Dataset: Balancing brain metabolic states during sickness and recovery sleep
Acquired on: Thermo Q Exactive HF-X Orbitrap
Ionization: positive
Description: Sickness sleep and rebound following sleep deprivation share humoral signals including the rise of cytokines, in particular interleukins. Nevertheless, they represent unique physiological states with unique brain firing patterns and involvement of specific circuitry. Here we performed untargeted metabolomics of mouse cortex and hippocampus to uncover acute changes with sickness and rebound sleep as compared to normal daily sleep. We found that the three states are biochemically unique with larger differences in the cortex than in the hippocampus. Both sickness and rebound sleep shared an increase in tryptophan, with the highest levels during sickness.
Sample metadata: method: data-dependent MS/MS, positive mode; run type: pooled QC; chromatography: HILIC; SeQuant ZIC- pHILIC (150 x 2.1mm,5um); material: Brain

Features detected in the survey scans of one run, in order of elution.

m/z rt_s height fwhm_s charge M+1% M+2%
322.054 457 4.1e5 9 - - -
162.103 458 1.9e6 3 - - -
162.108 458 1.9e6 8 - - -
162.120 458 1.5e6 8 - - -
162.107 458 1.4e6 6 - - -
162.121 458 1.2e6 4 - - -
163.110 458 1.2e6 4 - - -
161.092 459 4.6e6 3 - - -
224.128 459 2.7e6 84 - - -
162.101 459 6.2e5 6 - - -
162.123 459 5.6e5 10 - - -
133.061 459 3.5e5 8 - - -
162.095 459 3.2e6 3 1 9 -
162.108 459 3.1e6 7 - - -
145.099 459 2.9e6 3 - - -
162.127 459 1.8e6 5 - - -
198.097 459 3.6e5 15 - - -
162.129 460 4.4e6 4 - - -
162.115 460 3.2e6 11 - - -
163.109 460 2.0e6 9 - - -
103.039 460 1.1e6 11 - - -
162.119 460 9.8e5 12 - - -
162.714 460 8.6e5 3 - - -
161.514 460 8.3e5 4 - - -
167.061 461 6.5e6 4 - - -
212.118 461 7.7e5 13 - - -
240.142 461 4.4e5 70 - - -
88.076 462 7.6e6 4 - - -
174.085 462 6.5e6 4 - - -
269.039 462 1.4e6 10 - - -
173.021 462 3.5e5 10 - - -
165.054 463 7.4e6 6 1 14 -
247.057 463 6.2e6 9 1 6 -
124.087 463 4.6e6 8 - - -
102.091 463 2.1e6 13 - - -
91.054 463 1.9e6 15 1 14 -
275.134 463 9.6e5 11 - - -
212.089 463 8.9e5 22 - - -
428.131 463 4.9e5 7 - - -
285.013 463 4.4e5 8 - - -
120.072 463 4.2e5 10 - - -
219.134 463 4.1e5 6 - - -
182.061 463 3.5e5 10 - - -
118.086 463 7.3e6 8 - - -
123.044 463 3.9e6 10 1 11 -
162.129 463 3.7e6 6 - - -
162.117 463 2.7e6 8 - - -
98.984 463 1.3e6 11 - - -
162.124 463 7.5e5 6 - - -
438.158 463 7.3e5 6 - - -
194.045 463 4.9e5 11 - - -
161.512 463 4.5e5 13 - - -
162.716 463 3.6e5 11 - - -
167.061 464 7.7e6 6 1 8 -
125.051 464 3.8e6 10 1 7 -
162.109 464 3.3e6 6 - - -
156.074 464 2.1e6 9 - - -
121.056 464 1.8e6 10 - - -
149.051 464 1.8e6 10 - - -
172.169 464 1.4e6 20 - - -
93.061 464 9.8e5 8 - - -
97.056 464 9.0e5 10 - - -
95.049 464 8.2e5 8 - - -
430.138 464 5.1e5 7 - - -
115.086 464 4.9e5 8 - - -
162.150 464 4.7e5 11 - - -
196.051 464 4.7e5 10 - - -
121.065 464 4.7e5 9 - - -
195.123 464 4.3e5 62 - - -
149.023 465 7.3e6 16 - - -
144.065 465 4.7e6 7 1 6 -
191.105 465 3.2e6 8 - - -
119.049 465 2.2e6 9 1 13 -
147.044 465 1.6e6 9 1 11 -
101.069 465 8.7e5 10 - - -
84.044 465 7.9e5 10 - - -
204.072 465 6.6e5 9 - - -
193.133 465 4.8e5 48 - - -
194.112 465 4.4e5 9 - - -
172.097 465 3.9e5 67 - - -
171.113 466 7.4e6 15 - - -
130.067 466 4.4e6 8 - - -
130.050 466 2.6e6 75 - - -
98.078 466 1.1e6 10 - - -
276.195 466 4.9e5 75 - - -
183.149 466 4.8e5 44 - - -
88.076 467 7.6e6 7 - - -
127.076 467 1.7e6 10 - - -
163.119 467 4.0e5 12 - - -
225.131 467 4.0e5 55 - - -
279.118 467 3.5e5 14 - - -
147.076 467 3.5e5 59 - - -
276.144 467 2.7e6 10 1 15 -
214.099 467 1.1e6 54 - - -
212.069 467 9.7e5 7 - - -
315.158 467 4.5e5 44 - - -
134.117 468 7.7e5 14 - - -
204.123 468 4.8e5 3 - - -
166.053 469 1.6e6 9 1 7 -
122.081 470 3.8e6 23 - - -
